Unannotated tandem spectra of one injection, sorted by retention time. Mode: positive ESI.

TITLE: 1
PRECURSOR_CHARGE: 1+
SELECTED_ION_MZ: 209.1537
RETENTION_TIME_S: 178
ProductMz,Height
69.0341,10
69.0706,15
71.0498,9
81.0705,13
83.0496,11
93.0704,11
95.0859,29
107.0859,39
109.0651,100
109.1015,19
121.0648,9
121.1015,30
123.0807,15
125.0961,9
131.0856,8
133.1013,19
135.0805,36
135.1168,8
137.0960,7
147.1169,9
149.0962,12
149.1325,23
151.1118,96
163.1482,8
165.1275,26
173.1327,21
191.1431,58
209.1531,17

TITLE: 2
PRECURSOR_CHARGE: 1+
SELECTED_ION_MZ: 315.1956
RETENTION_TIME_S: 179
ProductMz,Height
64.0249,30
81.0703,18
95.0859,26
105.0700,10
107.0856,11
109.1015,26
119.0856,13
133.1010,14
147.1170,17
149.0598,62
153.0181,22
157.1009,10
159.0801,14
163.0749,14
171.1169,10
175.0753,63
185.0960,13
189.0910,100
201.0911,17
209.1317,13
215.1066,23
229.1223,10
241.1222,10
251.1783,14
269.1895,24
285.1850,16
297.1848,25
315.1939,30

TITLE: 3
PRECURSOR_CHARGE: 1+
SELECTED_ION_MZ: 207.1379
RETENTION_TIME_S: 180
ProductMz,Height
55.0549,10
69.0340,25
71.0497,17
81.0703,3
93.0701,5
95.0858,5
105.0700,7
107.0857,6
109.0649,10
119.0857,7
121.0648,42
121.1011,7
123.0804,16
133.0647,28
133.1012,3
135.0803,7
137.0960,26
145.1011,4
147.1165,5
149.0960,8
151.0752,4
161.1322,4
163.1115,100
164.1150,8
165.1270,5
184.9684,4
189.1272,9
207.1375,15

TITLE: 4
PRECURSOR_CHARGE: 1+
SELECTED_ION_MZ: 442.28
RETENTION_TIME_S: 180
ProductMz,Height
81.0704,4
95.0860,4
107.0857,4
109.1015,4
114.0914,11
121.1014,3
123.0554,100
123.1170,5
124.0397,3
124.0588,10
151.0757,4
442.2782,73

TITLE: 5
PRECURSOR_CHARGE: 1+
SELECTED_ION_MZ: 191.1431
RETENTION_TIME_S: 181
ProductMz,Height
61.0113,5
69.0340,31
69.0705,7
81.0703,10
83.0496,6
93.0703,7
95.0858,7
105.0702,6
107.0494,6
107.0858,34
109.1014,14
119.0855,6
121.1012,28
131.0856,15
133.1011,100
134.1045,7
135.0803,10
135.1167,8
137.0961,11
145.1012,11
147.1168,8
149.0960,7
149.1324,24
158.1088,10
163.1479,9
173.1323,55
174.1353,4
191.1429,65

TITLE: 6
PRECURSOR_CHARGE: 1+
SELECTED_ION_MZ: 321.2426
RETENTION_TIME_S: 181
ProductMz,Height
79.0549,29
81.0704,96
93.0702,76
95.0859,100
105.0700,61
107.0857,94
109.1015,89
119.0856,87
121.1013,90
123.1167,51
131.0856,40
133.1011,83
135.0802,32
135.1167,56
137.0960,29
145.1012,56
147.1168,63
149.1327,33
159.1163,59
161.1325,53
171.1164,31
173.1325,34
185.1322,32
187.1479,38
227.1789,31
267.2112,35
285.2201,39
321.2401,35

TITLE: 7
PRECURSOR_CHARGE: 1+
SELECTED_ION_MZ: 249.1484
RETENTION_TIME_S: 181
ProductMz,Height
71.0860,7
81.0703,8
83.0496,17
93.0702,11
95.0858,8
105.0701,9
107.0858,10
119.0856,16
131.0854,9
133.1012,14
135.0805,7
143.0854,12
145.1010,6
147.0803,12
147.1165,8
161.0959,22
161.1320,12
171.1165,8
173.0963,7
175.0752,7
185.1324,14
189.0910,10
189.1272,28
202.1353,9
203.1429,42
213.1274,10
231.1377,36
249.1481,100

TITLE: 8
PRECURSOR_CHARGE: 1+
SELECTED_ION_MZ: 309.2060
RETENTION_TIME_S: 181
ProductMz,Height
55.0549,15
67.0548,33
69.0704,20
79.0547,47
81.0703,52
91.0546,20
93.0702,43
95.0858,41
97.0650,15
97.1015,24
105.0701,52
107.0858,43
109.0650,15
109.1013,28
119.0857,100
121.1013,48
123.0805,85
125.0962,17
131.0854,23
133.0647,15
133.1012,27
135.0805,16
137.0960,73
145.1011,19
147.0802,25
151.0753,32
165.0909,17
273.1844,23

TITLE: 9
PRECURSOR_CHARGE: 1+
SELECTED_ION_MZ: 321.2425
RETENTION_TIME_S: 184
ProductMz,Height
69.0704,34
81.0703,80
93.0701,57
95.0858,100
105.0700,40
107.0857,73
109.1013,76
111.0805,31
119.0855,64
121.1012,67
123.1168,50
131.0858,35
133.1009,61
135.1165,49
145.1011,57
147.1166,51
149.1327,34
159.1168,64
161.1319,41
171.1165,37
173.1328,57
185.1325,39
187.1474,54
201.1640,42
227.1793,45
245.1894,88
267.2106,47
285.2205,79

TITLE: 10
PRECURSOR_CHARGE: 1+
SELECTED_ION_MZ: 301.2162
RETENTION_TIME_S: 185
ProductMz,Height
62.0191,11
81.0703,14
93.0703,16
95.0860,13
105.0701,14
107.0858,16
109.1013,11
119.0856,15
121.1012,13
131.0855,13
133.1013,13
137.0961,100
143.0854,13
145.1012,17
157.1011,12
159.1167,15
163.1115,11
177.1276,13
185.1324,17
189.1271,12
199.1479,34
203.1430,12
217.1585,18
227.1428,13
243.1742,24
265.1951,12
283.2053,50
301.2158,79

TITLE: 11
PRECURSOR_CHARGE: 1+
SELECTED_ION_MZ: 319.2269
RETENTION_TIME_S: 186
ProductMz,Height
81.0703,40
95.0859,30
105.0703,23
107.0860,22
109.1014,23
117.0701,57
119.0859,27
121.1013,20
131.0857,40
133.1014,34
143.0856,23
145.1010,42
157.1010,28
159.1169,30
171.1163,27
173.1320,20
183.1170,23
185.1324,29
187.1482,43
189.1273,26
199.1479,78
203.1426,27
215.1792,32
217.1590,24
225.1637,40
243.1743,100
261.1847,56
283.2052,36

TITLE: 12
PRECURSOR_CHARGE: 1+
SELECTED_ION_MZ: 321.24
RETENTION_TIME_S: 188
ProductMz,Height
81.0703,68
93.0702,58
95.0859,100
105.0702,38
107.0858,74
109.1015,73
119.0857,51
121.1013,69
123.1169,34
131.0854,43
133.1012,56
135.1168,45
145.1010,45
147.1168,41
159.1168,49
161.1324,48
163.1481,32
173.1328,40
185.1328,33
187.1480,49
199.1479,33
201.1640,43
211.1482,29
227.1794,46
244.1781,33
245.1905,37
267.2103,38
285.2206,75

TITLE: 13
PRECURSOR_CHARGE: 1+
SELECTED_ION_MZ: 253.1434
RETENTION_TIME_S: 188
ProductMz,Height
67.0549,6
79.0546,3
81.0703,7
93.0703,6
95.0857,7
97.0287,6
105.0703,6
107.0858,10
109.1013,6
111.0442,4
119.0856,8
121.0646,5
121.1012,3
123.0442,100
124.0473,5
133.0647,4
133.1013,6
135.0803,4
137.0594,7
145.1008,4
147.0805,11
147.1166,4
161.0961,3
161.1323,17
170.0475,4
171.1167,8
189.1274,13

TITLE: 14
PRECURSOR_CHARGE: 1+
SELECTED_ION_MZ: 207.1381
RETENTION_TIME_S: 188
ProductMz,Height
55.0549,8
67.0549,11
69.0340,6
81.0703,9
91.0547,5
93.0703,9
95.0495,9
95.0859,11
105.0701,11
107.0858,11
109.1014,9
111.0443,9
119.0856,20
121.0649,6
121.1014,6
123.0442,100
124.0469,5
133.0649,6
133.1012,16
137.0596,8
147.0803,25
147.1166,7
161.0962,5
161.1324,49
171.1168,7
179.1430,6
189.1272,15
207.1377,12

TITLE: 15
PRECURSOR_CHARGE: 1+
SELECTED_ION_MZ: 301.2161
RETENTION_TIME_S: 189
ProductMz,Height
62.0192,25
64.9500,17
81.0704,18
93.0705,19
95.0859,21
105.0703,18
107.0858,22
109.1012,17
119.0857,22
121.1013,19
131.0858,17
133.1013,21
137.0962,95
143.0853,17
145.1013,28
147.1169,16
157.1012,17
159.1167,18
171.1168,21
185.1324,17
199.1482,38
203.1423,18
217.1586,17
225.1634,16
227.1429,20
243.1739,23
283.2051,61
301.2160,100

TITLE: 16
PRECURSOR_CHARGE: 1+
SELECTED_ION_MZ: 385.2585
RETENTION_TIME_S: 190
ProductMz,Height
55.0549,14
57.0342,16
67.0549,57
69.0705,28
71.0497,19
79.0547,23
81.0704,100
83.0861,19
91.0546,21
93.0703,41
95.0859,84
97.1015,21
107.0858,38
109.1014,65
119.0857,24
121.1013,65
123.1170,23
131.0855,18
133.1012,34
135.1168,28
139.1116,16
145.1009,18
147.1167,26
159.1169,15
247.2056,22
265.2161,18
275.2000,25
293.2109,68

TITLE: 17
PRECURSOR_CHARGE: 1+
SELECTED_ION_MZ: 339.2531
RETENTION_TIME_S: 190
ProductMz,Height
81.0704,63
83.0497,32
93.0704,47
95.0858,100
105.0702,49
107.0858,95
109.1013,76
111.0806,31
119.0854,55
121.1012,79
123.1170,37
133.1012,90
135.1168,51
145.1012,66
147.1169,65
159.1167,53
161.1324,51
171.1163,40
173.1323,47
185.1322,33
199.1484,30
215.1795,52
227.1792,28
241.1945,31
243.2102,39
255.2111,34
267.2102,87
285.2211,70

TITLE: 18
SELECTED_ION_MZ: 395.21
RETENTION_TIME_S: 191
ProductMz,Height
85.0288,4
98.0968,77
182.1539,13
187.1480,21
233.1534,100
234.1567,8
311.1169,39
312.1196,3

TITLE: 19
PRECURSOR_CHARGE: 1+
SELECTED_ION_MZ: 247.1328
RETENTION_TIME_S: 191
ProductMz,Height
81.0704,1
131.0856,5
159.0804,7
159.1163,1
161.0961,2
168.9170,2
173.1324,4
176.0830,10
177.0908,13
186.9279,3
187.1114,2
189.0912,4
201.1272,41
202.1309,4
229.1223,3
247.1327,100

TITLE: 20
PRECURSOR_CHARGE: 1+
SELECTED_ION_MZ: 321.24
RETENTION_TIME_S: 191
ProductMz,Height
81.0704,75
93.0702,68
95.0859,99
99.0805,35
105.0701,55
107.0858,100
109.1014,67
119.0858,65
121.1014,85
131.0855,50
133.1013,68
135.1171,54
137.0596,72
145.1012,73
147.1167,58
151.1119,34
157.1013,43
159.1168,81
161.1325,44
173.1323,71
185.1326,35
187.1479,64
199.1483,47
201.1635,58
227.1790,82
239.1784,34
245.1900,47
285.2212,65

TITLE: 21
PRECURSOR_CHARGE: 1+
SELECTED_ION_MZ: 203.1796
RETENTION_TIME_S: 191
ProductMz,Height
55.0550,5
69.0705,12
81.0704,18
83.0861,7
84.9602,49
91.0547,4
93.0703,11
95.0859,45
105.0701,29
107.0859,19
109.1014,33
119.0856,51
121.1014,19
123.1167,7
133.1012,54
135.1169,5
145.1013,10
147.1167,63
157.1009,7
159.1170,6
160.1248,7
161.0959,6
161.1325,37
162.9735,12
175.1479,13
180.9839,11
185.1317,4
203.1794,100

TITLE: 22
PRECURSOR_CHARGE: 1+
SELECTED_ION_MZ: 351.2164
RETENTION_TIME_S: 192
ProductMz,Height
81.0704,9
93.0703,6
95.0858,12
105.0702,7
107.0860,11
109.1014,9
119.0857,8
121.0650,5
121.1014,8
123.0803,7
133.1012,6
135.0803,9
135.1171,6
137.0597,100
138.0629,5
145.1011,6
147.1170,7
149.0601,9
151.0753,27
157.1017,6
161.0959,10
163.0753,22
177.0911,22
267.1748,5
285.1844,7
293.2110,24
333.2061,10
351.2142,20

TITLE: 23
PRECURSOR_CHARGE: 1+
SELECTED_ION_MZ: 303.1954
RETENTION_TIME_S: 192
ProductMz,Height
81.0703,8
93.0703,5
95.0858,13
107.0858,5
109.1014,18
119.0857,5
121.1011,6
123.1170,8
133.1011,5
135.1167,4
137.0596,54
137.0959,8
145.0648,7
159.0805,9
163.0752,76
164.0784,5
173.1326,4
177.0908,100
178.0939,6
189.0908,12
191.1064,7
203.1064,14
227.1789,6
229.1218,5
245.1892,5
285.1845,10
285.2205,7
303.1948,5

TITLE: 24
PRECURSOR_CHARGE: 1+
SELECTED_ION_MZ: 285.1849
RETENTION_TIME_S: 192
ProductMz,Height
69.0703,20
81.0703,40
95.0858,63
105.0700,20
107.0857,29
109.1012,91
119.0855,24
121.1011,22
123.1170,20
131.0854,24
133.1011,20
137.0595,31
145.1010,26
147.1166,24
153.0180,20
159.1164,23
163.0752,41
173.1321,21
175.0750,28
177.0907,73
189.0906,34
201.0907,44
203.1060,18
227.1789,24
229.1220,34
239.1786,20
267.2100,41
285.1844,100

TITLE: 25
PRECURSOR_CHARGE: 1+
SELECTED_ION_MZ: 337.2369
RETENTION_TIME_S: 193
ProductMz,Height
81.0703,24
93.0702,21
95.0858,29
105.0700,16
107.0857,36
109.1013,20
111.0806,14
119.0857,18
121.1012,33
123.0804,11
123.1169,18
125.0961,13
133.1010,19
135.0803,100
135.1167,25
137.0960,12
139.0753,14
145.1008,15
147.1167,33
149.0958,22
149.1322,10
151.0751,11
153.0906,18
159.1166,12
161.1324,16
175.1114,11
283.2052,14
337.2361,31

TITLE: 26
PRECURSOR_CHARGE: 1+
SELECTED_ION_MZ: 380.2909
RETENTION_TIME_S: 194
ProductMz,Height
60.0563,15
72.0562,7
81.0705,7
86.0718,3
93.0702,5
98.0968,33
107.0860,4
109.1013,4
112.0873,5
123.0918,5
140.1182,100
141.1218,3
150.1282,3
192.1494,4
196.1443,4
212.1758,6
226.1548,3
262.2285,4
322.2495,3
348.2644,8
380.2915,5

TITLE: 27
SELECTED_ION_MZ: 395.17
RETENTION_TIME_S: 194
ProductMz,Height
96.0813,3
98.0968,100
114.0916,4
182.1538,15
233.1535,5
311.1171,52
312.1198,4

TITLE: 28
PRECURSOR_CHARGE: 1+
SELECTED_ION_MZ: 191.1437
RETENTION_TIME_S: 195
ProductMz,Height
61.0115,24
67.0551,14
71.0500,33
81.0706,14
85.0655,16
93.0706,19
95.0862,18
97.0654,17
105.0705,25
107.0861,80
109.0652,10
109.1017,69
119.0861,14
121.0652,12
121.1017,69
123.0809,18
131.0859,50
133.1016,51
135.0808,22
135.1172,11
145.1016,19
146.9463,12
147.1172,33
149.0964,15
149.1328,25
150.9514,20
173.1329,59
191.1435,100

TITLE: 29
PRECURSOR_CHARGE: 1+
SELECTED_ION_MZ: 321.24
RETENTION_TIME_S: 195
ProductMz,Height
81.0704,67
93.0704,62
95.0860,100
105.0704,42
107.0859,92
109.1015,77
119.0858,68
121.1015,75
123.1173,39
131.0855,32
133.1015,68
135.1170,63
137.0598,48
145.1013,52
147.1168,45
149.1329,36
159.1170,56
161.1324,50
173.1325,46
185.1334,34
187.1485,53
199.1477,32
201.1642,42
227.1796,44
267.2119,45
285.2204,64
304.2267,36
321.2433,33

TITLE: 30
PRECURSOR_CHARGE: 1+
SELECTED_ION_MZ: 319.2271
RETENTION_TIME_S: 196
ProductMz,Height
81.0703,45
93.0702,44
95.0860,67
105.0703,36
107.0857,61
109.1015,58
119.0857,57
121.1014,62
123.0805,31
123.1170,31
131.0857,32
133.1013,51
135.0803,40
135.1168,36
145.1011,58
147.1169,46
157.1011,37
159.1169,64
161.1324,30
163.1114,35
177.1274,32
185.1324,33
199.1484,43
217.1589,29
243.1746,36
283.2052,73
301.2161,100
319.2262,65

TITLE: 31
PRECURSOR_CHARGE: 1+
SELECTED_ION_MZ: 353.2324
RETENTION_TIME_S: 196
ProductMz,Height
67.0549,23
79.0548,24
81.0703,43
93.0702,51
95.0859,55
105.0702,38
107.0859,60
109.1015,41
119.0857,59
121.1014,83
125.0958,25
133.1011,54
135.0806,100
135.1171,40
137.0962,25
139.0753,24
145.1013,53
147.1168,32
149.0963,50
151.0753,31
153.0908,28
157.1015,28
159.1167,44
161.1325,30
173.1325,29
229.1582,28
257.1897,33
353.2310,36

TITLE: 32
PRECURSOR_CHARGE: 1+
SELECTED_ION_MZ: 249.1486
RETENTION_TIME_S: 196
ProductMz,Height
69.0342,12
71.0498,16
81.0704,11
93.0704,13
95.0860,11
99.0807,26
105.0702,17
107.0857,14
109.0651,12
119.0857,72
123.0806,11
123.1171,19
127.0755,28
131.0856,34
133.1012,21
143.0858,12
145.0648,62
145.1013,18
159.1170,16
161.0962,20
163.0753,44
175.0750,13
185.1325,15
203.1431,27
206.1256,18
231.1379,100
232.1414,13
249.1477,38

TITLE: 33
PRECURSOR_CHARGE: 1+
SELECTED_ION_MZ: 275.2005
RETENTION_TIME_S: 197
ProductMz,Height
55.0549,17
67.0549,21
69.0705,23
79.0548,18
81.0704,41
83.0859,14
91.0546,37
93.0703,37
95.0859,42
105.0702,79
107.0858,47
109.1014,23
117.0702,12
119.0856,74
121.1013,41
131.0855,26
133.1012,87
135.0804,26
135.1168,17
145.1011,37
147.1167,63
149.0962,19
159.1166,27
161.1325,24
163.1116,15
173.1324,17
257.1901,21
275.2000,100

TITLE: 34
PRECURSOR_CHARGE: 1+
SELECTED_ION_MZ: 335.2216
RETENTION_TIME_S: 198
ProductMz,Height
81.0703,24
93.0700,28
95.0858,57
105.0702,32
107.0856,56
109.1012,34
111.0806,26
119.0856,37
121.1013,61
133.1010,49
135.0804,100
135.1170,34
139.0751,23
145.1013,42
147.1166,26
149.0961,47
151.0755,39
157.1012,27
159.1170,38
171.1164,25
197.1323,24
257.1900,28
261.0417,50
275.0574,28
281.1888,28
299.1996,37
317.2086,34
335.2212,65

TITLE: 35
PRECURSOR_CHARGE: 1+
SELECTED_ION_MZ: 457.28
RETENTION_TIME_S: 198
ProductMz,Height
123.1168,4
138.0548,100
139.0584,10
151.0751,3
457.2772,55

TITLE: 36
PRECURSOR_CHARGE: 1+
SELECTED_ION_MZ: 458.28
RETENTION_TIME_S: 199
ProductMz,Height
138.0549,100
139.0584,39
140.0599,5
458.2802,60

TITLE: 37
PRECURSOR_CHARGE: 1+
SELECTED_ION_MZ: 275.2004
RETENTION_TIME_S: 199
ProductMz,Height
55.0549,22
67.0548,30
69.0705,22
79.0547,27
81.0704,45
83.0860,17
91.0546,42
93.0703,37
95.0859,31
105.0702,77
107.0858,37
109.1014,17
117.0701,14
119.0857,70
120.0890,15
121.1013,24
131.0856,24
133.1012,100
134.1045,21
135.1167,13
145.1012,29
147.1168,61
148.1201,17
149.0960,16
159.1167,21
161.1323,17
163.1116,14
275.2002,62

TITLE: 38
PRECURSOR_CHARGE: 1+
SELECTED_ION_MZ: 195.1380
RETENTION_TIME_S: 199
ProductMz,Height
55.0549,12
57.0342,13
61.0113,11
67.0548,48
69.0704,17
79.0547,25
81.0339,18
81.0703,100
83.0495,13
83.0860,14
90.9481,12
91.0546,30
93.0702,62
95.0858,44
97.0651,13
105.0701,12
107.0857,33
117.0700,16
118.9249,33
121.1013,13
131.0854,16
133.1011,45
135.1167,61
149.1323,27
159.1166,29
166.9951,16
177.1272,18
195.1376,24

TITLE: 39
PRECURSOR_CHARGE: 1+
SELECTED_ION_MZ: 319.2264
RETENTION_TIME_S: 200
ProductMz,Height
81.0703,31
93.0702,33
95.0859,52
105.0703,26
107.0858,41
109.1014,41
119.0858,38
121.1014,38
123.0807,25
133.1012,27
135.1169,26
145.1012,39
147.1167,25
151.1123,29
159.1166,35
163.1119,28
175.1476,32
177.1274,100
185.1326,30
189.1635,25
199.1483,65
203.1431,47
217.1588,43
243.1743,46
255.2113,27
283.2058,57
301.2163,88
319.2260,33

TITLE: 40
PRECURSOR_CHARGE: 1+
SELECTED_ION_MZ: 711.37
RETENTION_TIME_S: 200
ProductMz,Height
229.0522,5
245.0469,13
257.0834,8
259.0628,3
266.0579,4
267.0677,100
268.0707,11
271.0621,6
285.0782,30
286.0821,3
295.0622,4
296.0690,4
347.1302,33
348.1336,6
365.1411,15
366.1441,4

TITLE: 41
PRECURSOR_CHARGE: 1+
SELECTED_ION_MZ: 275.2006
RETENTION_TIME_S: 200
ProductMz,Height
55.0550,22
67.0548,24
69.0705,17
79.0547,23
81.0704,34
83.0860,16
91.0546,38
93.0703,29
95.0859,26
105.0701,67
107.0858,34
109.1014,15
117.0702,15
119.0857,66
121.1012,17
131.0856,25
133.1012,100
135.1168,13
137.0961,12
145.1011,22
147.1167,50
149.0964,13
159.1166,19
161.1327,13
163.1118,20
173.1322,11
257.1907,11
275.2003,70

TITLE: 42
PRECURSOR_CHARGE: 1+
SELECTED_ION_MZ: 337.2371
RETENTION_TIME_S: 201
ProductMz,Height
81.0704,28
93.0702,27
95.0859,36
105.0702,19
107.0858,47
109.1015,33
111.0807,16
119.0857,22
121.1013,39
123.1170,19
125.0600,15
125.0960,16
133.1012,24
135.0804,100
135.1166,32
139.0753,18
145.1010,17
147.1168,36
149.0958,24
149.1324,17
151.1115,14
153.0910,18
159.1165,14
161.0961,14
161.1322,19
167.1065,19
283.2047,20
337.2366,30

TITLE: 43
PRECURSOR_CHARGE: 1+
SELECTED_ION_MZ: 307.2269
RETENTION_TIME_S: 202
ProductMz,Height
69.0705,26
81.0704,63
83.0860,39
93.0703,43
95.0859,74
97.0651,23
97.1015,23
105.0702,29
107.0859,100
109.1015,38
111.0807,23
119.0858,40
121.1014,66
123.1170,40
131.0859,30
133.1014,39
135.0803,26
135.1169,33
145.1012,38
147.1168,39
153.0911,27
159.1170,34
161.1325,31
165.1276,61
173.1325,31
187.1481,54
229.1950,32
247.2056,28

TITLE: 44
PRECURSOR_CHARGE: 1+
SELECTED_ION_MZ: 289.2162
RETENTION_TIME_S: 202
ProductMz,Height
69.0705,29
81.0704,70
83.0860,22
93.0703,45
95.0859,90
105.0702,60
107.0859,77
109.1014,70
119.0857,64
121.1014,65
123.1169,36
131.0856,38
133.1013,57
135.1169,37
145.1012,45
147.1168,53
149.1325,23
159.1167,55
161.1326,45
173.1324,54
175.1480,29
187.1482,69
201.1640,30
219.1382,21
229.1951,100
233.1537,22
271.2054,43
289.2156,63

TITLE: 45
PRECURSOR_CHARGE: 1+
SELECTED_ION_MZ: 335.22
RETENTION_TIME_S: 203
ProductMz,Height
81.0704,30
93.0703,49
95.0495,25
95.0859,49
97.0652,28
105.0702,31
107.0858,64
109.1014,41
119.0858,41
121.1013,52
123.0807,21
125.0599,27
133.1011,40
135.0805,99
135.1167,31
137.0959,29
145.1013,30
147.1169,28
149.0962,41
151.0754,28
153.0909,23
159.1166,27
161.1321,21
229.1591,35
257.1900,26
299.2000,37
317.2103,85
335.2212,100

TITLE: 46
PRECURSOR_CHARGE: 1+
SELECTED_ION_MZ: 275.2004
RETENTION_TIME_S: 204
ProductMz,Height
55.0549,24
64.0747,16
67.0548,30
69.0704,31
79.0547,19
81.0704,47
83.0860,19
91.0546,51
93.0703,40
95.0859,37
105.0701,79
107.0858,36
109.1013,19
117.0701,12
119.0856,84
121.1014,26
131.0856,24
133.1012,95
135.1170,15
145.1011,31
147.1167,90
149.0961,19
159.1166,29
161.1323,23
163.1113,13
173.1323,17
257.1906,13
275.2002,100

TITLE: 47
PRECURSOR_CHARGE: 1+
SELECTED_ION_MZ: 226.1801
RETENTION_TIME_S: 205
ProductMz,Height
55.0549,26
57.0705,23
67.0548,22
69.0704,31
71.0861,12
79.0547,15
81.0703,66
83.0860,73
93.0702,25
95.0858,57
97.0651,20
97.1015,53
100.0760,13
107.0857,43
109.1014,13
111.0806,18
114.0915,13
121.1012,38
124.1121,16
125.0962,12
135.1167,11
163.1479,54
166.0076,12
167.0032,12
173.1322,12
180.1744,100
181.1586,16
226.1807,25

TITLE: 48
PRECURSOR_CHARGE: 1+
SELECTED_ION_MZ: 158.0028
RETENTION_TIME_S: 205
ProductMz,Height
55.9351,27
61.0113,4
72.9376,4
74.9381,5
76.9335,3
78.9975,18
88.9688,5
90.9480,6
97.0079,32
97.9948,3
106.9920,98
106.9999,37
107.9506,5
107.9978,4
114.9716,4
115.9642,16
116.0053,45
117.0029,4
117.9596,11
125.0025,100
128.9507,34
131.0854,4
135.9452,17
142.0776,4
146.9611,10
153.9557,6

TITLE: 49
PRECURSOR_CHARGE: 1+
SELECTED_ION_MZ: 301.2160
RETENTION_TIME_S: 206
ProductMz,Height
62.0191,45
81.0703,28
83.0495,24
93.0702,84
95.0858,73
105.0702,26
107.0858,36
109.1013,34
119.0857,29
121.1014,35
123.0803,24
133.1011,27
137.0960,50
145.1010,38
149.0595,25
157.1012,24
159.1166,32
177.0545,29
177.1272,32
185.1317,30
199.1476,33
203.1429,42
217.1579,23
227.1428,26
243.1740,33
269.0804,41
283.2050,63
301.2156,100

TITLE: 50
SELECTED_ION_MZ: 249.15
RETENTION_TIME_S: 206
ProductMz,Height
56.9655,7
79.0546,8
81.0703,17
93.0702,7
95.0858,9
97.9917,5
105.0701,6
107.0857,20
109.0651,9
111.0444,9
119.0856,7
121.1014,5
125.0596,4
133.1009,6
135.0802,7
137.0596,100
138.0631,5
143.0857,4
151.0751,5
161.0961,6
185.1323,7
188.0954,5
188.9250,4
189.1270,4
197.1012,9
203.1432,9
231.1382,10
249.1474,19

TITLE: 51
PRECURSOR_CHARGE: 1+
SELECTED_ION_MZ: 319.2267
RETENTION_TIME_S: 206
ProductMz,Height
81.0704,31
93.0702,27
95.0859,54
107.0858,39
109.1013,40
119.0856,37
121.1012,40
133.1012,32
137.0958,26
145.1011,45
151.1117,30
159.1167,40
163.1115,37
173.1321,26
175.1481,31
177.1272,97
185.1325,42
189.1632,33
199.1479,67
203.1426,53
217.1586,51
225.1634,26
243.1741,43
255.2103,26
261.1843,26
283.2052,74
301.2159,100
319.2257,39

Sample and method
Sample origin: Euphorbiaceae
Acquired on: Q-Exactive Plus
Preparation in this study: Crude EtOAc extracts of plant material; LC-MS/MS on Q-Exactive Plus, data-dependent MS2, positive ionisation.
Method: Q-Exactive Plus, ddMS2, positive mode
Material: plant crude extract
Setting: New Caledonia
Extract: ethyl acetate
Project: New Caledonian Euphorbiaceae part2
